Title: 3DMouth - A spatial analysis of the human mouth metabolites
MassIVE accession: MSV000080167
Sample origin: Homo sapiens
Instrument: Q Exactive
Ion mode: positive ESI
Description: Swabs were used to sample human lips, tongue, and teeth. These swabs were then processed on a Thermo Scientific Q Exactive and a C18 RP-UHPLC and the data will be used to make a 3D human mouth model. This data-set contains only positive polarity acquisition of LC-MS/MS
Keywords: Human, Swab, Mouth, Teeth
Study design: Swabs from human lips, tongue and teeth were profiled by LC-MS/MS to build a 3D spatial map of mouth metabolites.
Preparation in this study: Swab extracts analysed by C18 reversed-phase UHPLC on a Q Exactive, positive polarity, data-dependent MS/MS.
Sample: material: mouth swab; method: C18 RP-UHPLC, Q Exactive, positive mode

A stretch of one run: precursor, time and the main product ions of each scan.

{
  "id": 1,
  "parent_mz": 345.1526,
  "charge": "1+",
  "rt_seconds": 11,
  "mz": [111.0458, 155.0706, 156.0756, 173.0826, 229.0081, 345.1523],
  "height": [7, 32, 5, 16, 5, 100]
}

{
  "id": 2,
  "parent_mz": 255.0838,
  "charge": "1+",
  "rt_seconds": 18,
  "mz": [84.9610, 86.9007, 87.0454, 87.8701, 89.0610, 97.1025, 103.0765, 111.0814, 125.8689, 140.0700, 145.8524, 188.0934, 195.1406, 196.1436, 213.9227, 214.9231, 221.9223, 232.9315, 255.0835],
  "height": [4, 2, 2, 2, 3, 2, 3, 2, 2, 46, 2, 5, 10, 3, 17, 3, 3, 5, 100]
}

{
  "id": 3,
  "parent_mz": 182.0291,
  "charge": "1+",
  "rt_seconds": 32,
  "mz": [90.9482, 113.9639, 116.9664, 130.9819, 131.9742, 141.9584, 144.9976, 156.9975, 158.9769, 159.0130, 159.9689, 160.0137, 161.0089, 176.9808],
  "height": [6, 92, 20, 34, 43, 16, 13, 7, 13, 100, 21, 11, 4, 6]
}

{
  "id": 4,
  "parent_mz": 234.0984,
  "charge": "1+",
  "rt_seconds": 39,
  "mz": [84.9608, 111.0455, 155.0701, 159.0689, 163.0275, 169.9327, 173.0812, 183.9148, 185.9303, 193.1002, 201.9225, 203.9380, 213.9225, 214.0891, 214.9264, 219.9366, 231.9331],
  "height": [6, 8, 33, 6, 14, 16, 11, 21, 7, 7, 27, 18, 100, 11, 10, 10, 19]
}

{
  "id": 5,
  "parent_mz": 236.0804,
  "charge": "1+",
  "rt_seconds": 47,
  "mz": [111.0459, 155.0702, 163.0277, 169.9329, 181.0650, 183.9149, 201.9256, 203.9384, 213.9224, 214.0857, 214.9227, 219.9332, 231.9330],
  "height": [6, 27, 13, 13, 6, 21, 21, 18, 100, 12, 10, 10, 16]
}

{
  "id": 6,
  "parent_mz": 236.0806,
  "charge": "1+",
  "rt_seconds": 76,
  "mz": [84.9610, 155.0700, 163.0276, 169.9350, 183.9120, 185.9297, 201.9256, 203.9382, 213.9226, 214.0888, 214.9264, 219.9364, 231.9370, 236.0804],
  "height": [7, 27, 12, 13, 21, 6, 25, 22, 100, 8, 9, 8, 15, 38]
}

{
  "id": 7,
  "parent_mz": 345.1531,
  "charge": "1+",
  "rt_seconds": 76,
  "mz": [91.9266, 112.0836, 112.8796, 139.8831, 155.0722, 173.0832, 240.2233, 322.8680, 345.1517],
  "height": [5, 5, 4, 4, 20, 21, 4, 9, 100]
}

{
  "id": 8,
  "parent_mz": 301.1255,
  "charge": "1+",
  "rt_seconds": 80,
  "mz": [96.0740, 108.0871, 155.0727, 187.8021, 301.1254],
  "height": [2, 2, 2, 2, 100]
}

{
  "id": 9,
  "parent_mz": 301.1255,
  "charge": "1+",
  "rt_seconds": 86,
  "mz": [78.9552, 84.9606, 87.0454, 278.9015, 301.1259],
  "height": [2, 2, 2, 3, 100]
}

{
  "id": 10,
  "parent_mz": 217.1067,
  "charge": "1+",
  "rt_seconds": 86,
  "mz": [83.0497, 87.0454, 89.0601, 101.0601, 111.0443, 127.0755, 129.0546, 155.0701, 156.0758, 173.0808, 174.0843, 194.9434, 195.9438, 199.0994, 212.9544, 217.1062],
  "height": [14, 5, 8, 12, 47, 6, 20, 100, 11, 59, 7, 61, 7, 7, 7, 87]
}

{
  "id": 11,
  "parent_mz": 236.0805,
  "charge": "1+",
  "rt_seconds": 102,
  "mz": [111.0453, 155.0704, 156.0753, 163.0274, 169.9331, 173.0831, 177.0558, 183.9122, 185.9304, 193.0995, 201.9258, 203.9383, 213.9224, 214.0885, 219.9364, 231.9368, 236.0803],
  "height": [7, 35, 4, 14, 17, 11, 6, 24, 10, 7, 25, 18, 100, 13, 10, 13, 42]
}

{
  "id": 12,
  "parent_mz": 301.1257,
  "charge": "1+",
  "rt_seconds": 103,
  "mz": [180.9463, 223.8037, 301.1254],
  "height": [2, 2, 100]
}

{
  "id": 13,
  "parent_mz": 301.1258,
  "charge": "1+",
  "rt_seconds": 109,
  "mz": [146.9408, 155.0710, 203.1635, 211.9136, 234.1029, 236.9332, 278.9006, 301.1254],
  "height": [2, 3, 2, 2, 2, 2, 3, 100]
}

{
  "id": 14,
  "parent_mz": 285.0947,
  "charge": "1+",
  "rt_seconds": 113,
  "mz": [84.9611, 139.0876, 182.1037, 239.0913, 261.9136, 263.9076],
  "height": [28, 61, 25, 43, 30, 100]
}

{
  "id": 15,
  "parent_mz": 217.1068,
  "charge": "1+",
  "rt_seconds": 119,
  "mz": [83.0505, 87.0447, 89.0602, 101.0601, 111.0443, 127.0754, 129.0547, 155.0701, 156.0734, 172.1331, 173.0808, 174.0847, 194.9433, 199.0966, 217.1061],
  "height": [15, 5, 7, 11, 48, 5, 17, 100, 10, 5, 61, 7, 42, 7, 86]
}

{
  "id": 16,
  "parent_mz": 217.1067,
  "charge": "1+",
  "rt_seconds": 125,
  "mz": [83.0496, 87.0454, 89.0602, 101.0611, 111.0443, 127.0769, 129.0547, 155.0701, 156.0739, 172.1330, 173.0807, 174.0839, 194.9433, 195.9430, 199.0965, 217.1061],
  "height": [13, 4, 6, 10, 51, 4, 17, 100, 12, 5, 59, 6, 37, 5, 9, 84]
}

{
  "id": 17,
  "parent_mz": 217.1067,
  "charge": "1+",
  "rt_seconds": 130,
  "mz": [83.0497, 89.0611, 101.0612, 111.0443, 112.0491, 127.0755, 129.0547, 155.0702, 156.0737, 172.1355, 173.0807, 174.0840, 194.9434, 195.9458, 199.0963, 212.9566, 217.1061],
  "height": [16, 6, 11, 49, 5, 6, 21, 100, 11, 5, 62, 7, 33, 4, 9, 4, 87]
}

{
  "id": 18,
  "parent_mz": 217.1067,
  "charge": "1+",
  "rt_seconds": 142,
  "mz": [83.0497, 87.0445, 89.0612, 101.0612, 111.0456, 127.0752, 129.0547, 155.0701, 156.0759, 172.1327, 173.0807, 174.0867, 194.9435, 195.9464, 199.0963, 217.1062],
  "height": [13, 4, 7, 10, 45, 4, 19, 100, 10, 5, 65, 8, 27, 4, 9, 91]
}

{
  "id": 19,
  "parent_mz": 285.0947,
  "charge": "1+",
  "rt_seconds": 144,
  "mz": [84.9610, 89.0612, 99.0454, 139.0882, 239.0906, 263.9082],
  "height": [33, 60, 33, 30, 38, 100]
}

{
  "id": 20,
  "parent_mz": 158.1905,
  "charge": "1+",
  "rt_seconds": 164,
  "mz": [78.9976, 88.9690, 89.9403, 90.9482, 97.0080, 105.9353, 106.9923, 107.9508, 108.9586, 113.9639, 114.9718, 125.0027, 125.9611, 128.9509, 131.9743, 135.9454, 146.9612, 153.9558, 158.1903],
  "height": [4, 8, 2, 10, 17, 2, 16, 6, 3, 9, 3, 42, 10, 39, 6, 20, 29, 16, 100]
}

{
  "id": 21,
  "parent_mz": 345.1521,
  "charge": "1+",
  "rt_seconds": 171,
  "mz": [104.1115, 155.0726, 173.0835, 217.1097, 345.1520],
  "height": [4, 27, 21, 8, 100]
}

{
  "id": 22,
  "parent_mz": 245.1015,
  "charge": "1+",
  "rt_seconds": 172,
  "mz": [83.0502, 84.9608, 97.1022, 111.0452, 114.0916, 115.0960, 124.0803, 124.0887, 155.0724, 158.1198, 240.9119, 245.1006],
  "height": [8, 9, 4, 9, 98, 4, 5, 27, 41, 22, 6, 100]
}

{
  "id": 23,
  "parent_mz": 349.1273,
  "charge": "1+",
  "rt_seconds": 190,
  "mz": [173.0685, 174.0721, 199.0477, 349.1269],
  "height": [16, 1, 2, 100]
}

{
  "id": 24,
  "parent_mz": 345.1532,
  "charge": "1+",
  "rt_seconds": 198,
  "mz": [105.1273, 111.0453, 125.9559, 140.0702, 151.0885, 155.0722, 156.0754, 173.0831, 202.1097, 206.8058, 217.1092, 250.9424, 345.1520],
  "height": [3, 6, 3, 4, 6, 16, 3, 16, 6, 3, 5, 5, 100]
}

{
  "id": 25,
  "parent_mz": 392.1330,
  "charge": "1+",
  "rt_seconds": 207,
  "mz": [149.0233, 150.0267, 167.0363, 347.1111, 348.1148],
  "height": [100, 14, 8, 30, 8]
}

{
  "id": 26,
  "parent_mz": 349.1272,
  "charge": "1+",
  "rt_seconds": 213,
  "mz": [90.9780, 155.0715, 173.0707, 212.1483, 349.1269],
  "height": [5, 6, 15, 3, 100]
}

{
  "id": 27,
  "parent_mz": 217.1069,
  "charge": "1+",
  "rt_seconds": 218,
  "mz": [83.0497, 87.0446, 89.0603, 101.0613, 111.0443, 127.0771, 129.0546, 155.0702, 156.0738, 172.1357, 173.0809, 174.0867, 194.9461, 199.0963, 217.1062],
  "height": [15, 5, 7, 13, 47, 6, 18, 100, 9, 6, 64, 7, 9, 6, 87]
}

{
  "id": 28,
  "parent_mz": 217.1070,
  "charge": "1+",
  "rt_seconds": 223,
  "mz": [83.0497, 85.0662, 87.0447, 89.0248, 89.0611, 101.0601, 111.0443, 127.0771, 129.0547, 155.0702, 156.0760, 172.1358, 172.9551, 173.0808, 174.0842, 194.9429, 199.0995, 217.1062],
  "height": [15, 4, 6, 4, 7, 12, 47, 6, 19, 100, 11, 5, 4, 62, 7, 7, 8, 80]
}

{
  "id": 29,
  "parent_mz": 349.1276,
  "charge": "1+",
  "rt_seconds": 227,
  "mz": [90.9780, 155.0721, 173.0708, 202.1101, 349.1267],
  "height": [13, 12, 16, 4, 100]
}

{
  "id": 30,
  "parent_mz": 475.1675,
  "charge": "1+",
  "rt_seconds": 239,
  "mz": [87.8835, 133.0647, 173.0835, 184.8003, 437.3827, 475.1669],
  "height": [3, 35, 5, 5, 4, 100]
}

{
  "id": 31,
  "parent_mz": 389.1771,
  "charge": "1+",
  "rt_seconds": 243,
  "mz": [83.0497, 111.0443, 127.0756, 129.0548, 149.0232, 155.0702, 156.0736, 167.0340, 173.0808, 217.1070, 345.1547, 389.1800],
  "height": [6, 15, 5, 4, 55, 100, 10, 6, 31, 20, 4, 37]
}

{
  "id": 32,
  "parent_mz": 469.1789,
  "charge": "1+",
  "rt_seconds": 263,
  "mz": [80.0806, 133.0665, 140.0700, 377.3351, 469.1765],
  "height": [4, 17, 6, 5, 100]
}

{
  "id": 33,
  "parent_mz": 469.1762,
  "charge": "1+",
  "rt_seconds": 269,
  "mz": [174.8243, 275.2222, 362.1568, 423.1878, 451.1812, 452.1849, 469.1724],
  "height": [6, 6, 7, 9, 29, 13, 100]
}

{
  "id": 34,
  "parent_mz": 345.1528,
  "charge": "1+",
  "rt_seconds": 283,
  "mz": [76.0281, 80.9489, 118.0874, 155.0706, 156.0765, 173.0827, 193.0408, 232.9305, 240.2359, 241.2384, 250.9421, 274.8124, 345.1526],
  "height": [3, 11, 5, 25, 3, 7, 3, 12, 5, 8, 6, 3, 100]
}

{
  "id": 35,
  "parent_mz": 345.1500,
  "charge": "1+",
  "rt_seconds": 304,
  "mz": [80.9488, 101.0615, 155.0723, 158.9259, 173.0688, 173.0833, 232.9306, 250.9420],
  "height": [30, 16, 74, 15, 28, 100, 29, 27]
}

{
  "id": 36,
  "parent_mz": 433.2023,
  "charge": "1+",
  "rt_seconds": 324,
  "mz": [83.0497, 107.0858, 111.0443, 119.0857, 120.0890, 127.0753, 129.0547, 135.0804, 155.0701, 156.0734, 173.0807, 217.1068, 389.1799, 433.2064],
  "height": [9, 4, 16, 46, 10, 5, 6, 17, 100, 11, 21, 15, 7, 28]
}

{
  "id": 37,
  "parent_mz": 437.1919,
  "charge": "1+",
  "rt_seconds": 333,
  "mz": [94.9270, 140.0687, 155.0721, 200.2392, 201.2415, 270.3198, 271.3217, 303.1247, 407.7198, 437.1931],
  "height": [1, 1, 1, 1, 1, 2, 1, 5, 1, 100]
}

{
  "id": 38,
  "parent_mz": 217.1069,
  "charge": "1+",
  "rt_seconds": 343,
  "mz": [83.0497, 83.0861, 89.0602, 101.0601, 111.0443, 112.0478, 127.0769, 129.0546, 155.0701, 156.0736, 172.1330, 172.9549, 173.0808, 174.0865, 199.0966, 217.1062],
  "height": [14, 5, 5, 11, 49, 5, 5, 16, 100, 9, 8, 4, 60, 6, 7, 70]
}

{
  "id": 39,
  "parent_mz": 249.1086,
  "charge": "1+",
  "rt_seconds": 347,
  "mz": [78.9032, 81.0712, 84.9609, 87.0451, 95.0869, 107.0864, 111.0453, 113.9059, 121.1021, 124.0880, 125.0922, 149.0246, 155.0718, 170.0576, 207.1155, 217.1102, 234.1642],
  "height": [26, 100, 30, 39, 46, 42, 88, 26, 26, 43, 32, 77, 32, 30, 34, 28, 29]
}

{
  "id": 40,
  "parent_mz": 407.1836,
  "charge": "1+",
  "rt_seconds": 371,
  "mz": [80.9490, 89.9847, 111.0449, 155.0703, 156.0756, 173.0835, 217.1095, 345.1588, 382.9697, 389.1802, 390.1827, 391.1894, 407.1824],
  "height": [4, 3, 5, 49, 5, 19, 7, 4, 4, 40, 27, 6, 100]
}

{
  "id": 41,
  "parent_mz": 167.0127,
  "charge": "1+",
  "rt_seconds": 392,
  "mz": [84.9602, 102.9706, 120.9810, 124.0870, 125.0823, 143.9987],
  "height": [100, 23, 13, 6, 42, 6]
}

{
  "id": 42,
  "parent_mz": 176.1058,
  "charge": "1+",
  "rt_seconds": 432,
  "mz": [82.0531, 83.0610, 93.0452, 94.0530, 95.0608, 108.0685, 120.0558, 134.0713, 135.0792, 136.0837, 153.0896, 161.0821, 176.1056],
  "height": [48, 4, 6, 15, 23, 10, 8, 46, 100, 7, 7, 11, 84]
}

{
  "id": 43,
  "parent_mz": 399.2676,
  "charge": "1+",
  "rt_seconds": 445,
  "mz": [85.1024, 97.1044, 101.0610, 111.0453, 129.0557, 133.0874, 147.0661, 177.0194, 249.9572, 317.8486],
  "height": [41, 25, 56, 100, 57, 29, 100, 26, 28, 26]
}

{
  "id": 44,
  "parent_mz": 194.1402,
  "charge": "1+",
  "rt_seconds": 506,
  "mz": [83.0610, 85.0765, 89.0601, 97.0765, 109.0763, 110.0716, 111.0803, 111.0919, 112.0872, 114.1028, 124.0872, 135.0441, 136.0868, 137.1089, 138.1024, 149.0840, 151.0976, 152.1201, 153.1133, 177.1134, 179.1290, 194.1428],
  "height": [15, 23, 20, 19, 26, 36, 20, 57, 61, 26, 18, 53, 40, 31, 30, 23, 54, 22, 62, 28, 17, 100]
}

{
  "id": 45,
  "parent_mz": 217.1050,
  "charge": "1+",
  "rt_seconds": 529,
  "mz": [83.0497, 89.0612, 101.0601, 110.0717, 111.0443, 126.1293, 127.0770, 129.0547, 134.0712, 135.0684, 136.0885, 137.0839, 149.0824, 155.0702, 156.0758, 172.1331, 173.0809, 175.0979, 176.0955, 177.1159, 180.0794, 199.0965],
  "height": [15, 8, 9, 8, 43, 6, 6, 21, 15, 7, 12, 6, 10, 100, 12, 18, 63, 17, 13, 7, 7, 10]
}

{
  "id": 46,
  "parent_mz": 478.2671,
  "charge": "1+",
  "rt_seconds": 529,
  "mz": [87.0928, 98.9846, 133.9907, 155.0724, 173.0827, 200.2395, 214.2738, 294.3608, 433.2061, 478.2705],
  "height": [6, 100, 4, 31, 7, 8, 5, 5, 33, 5]
}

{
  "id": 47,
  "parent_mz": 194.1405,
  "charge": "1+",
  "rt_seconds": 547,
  "mz": [83.0618, 85.0766, 97.0765, 98.0728, 109.0763, 110.0716, 111.0933, 112.0873, 114.1029, 123.0668, 124.0871, 135.0442, 136.0869, 137.1090, 138.1024, 149.0842, 151.0997, 152.1203, 153.1133, 177.1160, 179.1291, 194.1430],
  "height": [20, 30, 29, 19, 33, 52, 73, 66, 27, 23, 25, 56, 62, 26, 33, 28, 43, 31, 65, 31, 21, 100]
}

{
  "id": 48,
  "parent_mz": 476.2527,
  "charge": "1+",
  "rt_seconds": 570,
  "mz": [85.0772, 98.9852, 111.0451, 126.0094, 155.0722, 168.9299, 173.0831, 200.2402, 201.2423, 209.2343, 217.1101, 347.1830, 389.1841, 433.2070, 434.2175],
  "height": [9, 8, 11, 6, 88, 5, 21, 100, 10, 5, 28, 7, 8, 56, 6]
}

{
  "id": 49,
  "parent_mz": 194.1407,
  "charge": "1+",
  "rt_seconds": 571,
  "mz": [83.0617, 85.0766, 95.0608, 97.0765, 109.0776, 110.0716, 111.0919, 112.0873, 114.1028, 123.0668, 124.0870, 136.0869, 137.1072, 138.1025, 149.0841, 150.1024, 151.0997, 152.1202, 153.1154, 177.1133, 178.1364, 194.1430],
  "height": [24, 34, 19, 29, 34, 57, 81, 68, 24, 30, 29, 73, 27, 28, 35, 26, 45, 36, 66, 46, 20, 100]
}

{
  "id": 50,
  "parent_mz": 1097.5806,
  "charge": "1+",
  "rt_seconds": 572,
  "mz": [89.0602, 95.0172, 103.0756, 104.0803, 133.0877, 147.0484, 147.1013, 225.0467],
  "height": [11, 7, 100, 6, 7, 6, 18, 6]
}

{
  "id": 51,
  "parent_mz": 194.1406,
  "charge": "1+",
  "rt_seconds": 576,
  "mz": [83.0609, 85.0765, 97.0765, 98.0727, 109.0763, 110.0716, 111.0919, 112.0872, 114.1028, 123.0680, 124.0870, 136.0869, 137.1089, 138.1024, 149.0841, 150.1024, 151.0997, 152.1202, 153.1154, 177.1133, 179.1318, 194.1429],
  "height": [27, 32, 35, 21, 40, 54, 74, 76, 22, 27, 27, 83, 25, 29, 38, 28, 43, 37, 62, 50, 22, 100]
}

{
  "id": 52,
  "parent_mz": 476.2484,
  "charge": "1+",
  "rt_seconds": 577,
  "mz": [85.0771, 86.0193, 87.0927, 112.0882, 149.0831, 155.0703, 156.0762, 163.0995, 173.0834, 200.2373, 201.2442, 203.8416, 217.1085, 262.2343, 403.2468, 433.2055, 434.2176],
  "height": [8, 4, 5, 6, 6, 100, 5, 6, 11, 78, 11, 5, 7, 7, 7, 54, 6]
}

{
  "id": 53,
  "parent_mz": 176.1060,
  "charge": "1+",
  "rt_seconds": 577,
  "mz": [82.0531, 93.0451, 94.0530, 95.0608, 108.0685, 110.0715, 120.0558, 122.0714, 134.0713, 135.0791, 136.0742, 136.0859, 137.0821, 149.0822, 153.0895, 161.0819, 176.1057],
  "height": [30, 7, 13, 21, 8, 6, 6, 4, 51, 100, 7, 14, 6, 6, 6, 8, 60]
}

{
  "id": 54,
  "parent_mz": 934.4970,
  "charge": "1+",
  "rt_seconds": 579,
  "mz": [87.0454, 89.0602, 91.0587, 95.0173, 103.0757, 133.0878, 147.0487, 147.1015, 225.0432, 270.3199, 299.0659],
  "height": [4, 14, 6, 7, 100, 7, 7, 21, 8, 5, 5]
}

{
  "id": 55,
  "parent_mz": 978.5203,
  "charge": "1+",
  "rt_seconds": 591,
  "mz": [87.0456, 89.0602, 91.0589, 95.0163, 103.0757, 104.0803, 133.0860, 147.0472, 147.1015, 167.0575, 225.0430, 299.0660],
  "height": [4, 12, 5, 7, 100, 5, 6, 8, 19, 4, 7, 5]
}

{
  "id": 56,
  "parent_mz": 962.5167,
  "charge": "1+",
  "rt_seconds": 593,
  "mz": [87.0456, 89.0602, 95.0175, 103.0757, 104.0803, 133.0877, 147.0471, 147.1015, 225.0464, 299.0665],
  "height": [5, 11, 8, 100, 5, 7, 7, 19, 5, 5]
}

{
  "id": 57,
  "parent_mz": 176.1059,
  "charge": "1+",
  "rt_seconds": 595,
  "mz": [82.0531, 83.0610, 93.0452, 94.0530, 95.0608, 108.0685, 109.0766, 110.0716, 120.0557, 122.0714, 134.0713, 135.0791, 136.0742, 136.0861, 137.0821, 149.0822, 153.0895, 161.0820, 176.1056],
  "height": [35, 4, 9, 17, 23, 10, 5, 6, 8, 5, 58, 100, 8, 15, 7, 6, 6, 9, 57]
}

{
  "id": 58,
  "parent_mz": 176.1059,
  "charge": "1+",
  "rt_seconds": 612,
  "mz": [82.0531, 83.0609, 93.0452, 94.0530, 95.0608, 108.0685, 109.0766, 110.0716, 120.0558, 122.0714, 134.0713, 135.0791, 136.0741, 136.0858, 137.0820, 149.0820, 153.0895, 161.0820, 176.1058],
  "height": [33, 4, 9, 16, 23, 9, 5, 7, 7, 5, 56, 100, 9, 14, 7, 6, 6, 9, 61]
}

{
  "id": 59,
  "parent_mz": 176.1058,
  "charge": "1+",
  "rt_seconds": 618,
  "mz": [82.0531, 93.0452, 94.0530, 95.0608, 108.0685, 110.0715, 120.0557, 122.0715, 134.0713, 135.0791, 136.0742, 136.0858, 137.0821, 149.0822, 153.0895, 161.0820, 176.1057],
  "height": [32, 7, 14, 21, 9, 5, 6, 4, 50, 100, 8, 13, 6, 5, 7, 8, 66]
}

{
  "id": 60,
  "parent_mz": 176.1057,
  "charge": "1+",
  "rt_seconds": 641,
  "mz": [82.0531, 93.0451, 94.0530, 95.0608, 108.0684, 110.0715, 120.0557, 122.0714, 134.0712, 135.0790, 136.0741, 136.0857, 137.0820, 149.0821, 153.0894, 161.0819, 176.1057],
  "height": [32, 8, 14, 20, 9, 6, 6, 4, 53, 100, 8, 13, 6, 5, 6, 9, 61]
}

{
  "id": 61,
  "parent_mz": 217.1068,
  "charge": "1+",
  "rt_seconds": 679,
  "mz": [83.0497, 83.0868, 87.0455, 89.0601, 101.0601, 111.0443, 112.0491, 113.9653, 127.0769, 129.0546, 155.0701, 155.9745, 156.0758, 173.0808, 174.0842, 194.9433, 199.0966, 217.1062],
  "height": [14, 5, 4, 7, 13, 52, 5, 4, 5, 20, 100, 8, 13, 59, 6, 11, 8, 93]
}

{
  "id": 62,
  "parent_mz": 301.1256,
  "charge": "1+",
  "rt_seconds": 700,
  "mz": [76.9424, 93.9389, 129.0558, 155.0721, 224.9003, 236.8812, 251.8895, 254.8526, 290.3164, 301.1254],
  "height": [3, 3, 3, 5, 4, 3, 15, 13, 3, 100]
}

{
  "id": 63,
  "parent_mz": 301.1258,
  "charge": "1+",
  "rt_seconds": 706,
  "mz": [81.0708, 84.9610, 91.0719, 155.0714, 224.9012, 225.8846, 237.1899, 251.8882, 254.8501, 254.8916, 256.8589, 256.8858, 277.8660, 301.1254],
  "height": [3, 6, 3, 4, 4, 3, 2, 6, 4, 3, 3, 3, 4, 100]
}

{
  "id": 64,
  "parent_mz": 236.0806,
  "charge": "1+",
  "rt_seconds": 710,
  "mz": [155.0725, 163.0295, 169.9330, 173.0831, 183.9122, 185.9303, 201.9224, 203.9381, 213.9224, 214.0887, 214.9236, 219.9329, 231.9328, 236.0843],
  "height": [15, 5, 12, 4, 23, 5, 24, 19, 100, 5, 9, 10, 18, 16]
}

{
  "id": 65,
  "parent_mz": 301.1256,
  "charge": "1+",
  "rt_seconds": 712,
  "mz": [97.8634, 224.9028, 251.8879, 256.8874, 301.1254],
  "height": [2, 3, 4, 3, 100]
}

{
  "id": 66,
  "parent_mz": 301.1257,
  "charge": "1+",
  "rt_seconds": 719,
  "mz": [84.9609, 116.1418, 224.9007, 251.8872, 296.3046, 301.1254],
  "height": [5, 2, 3, 6, 3, 100]
}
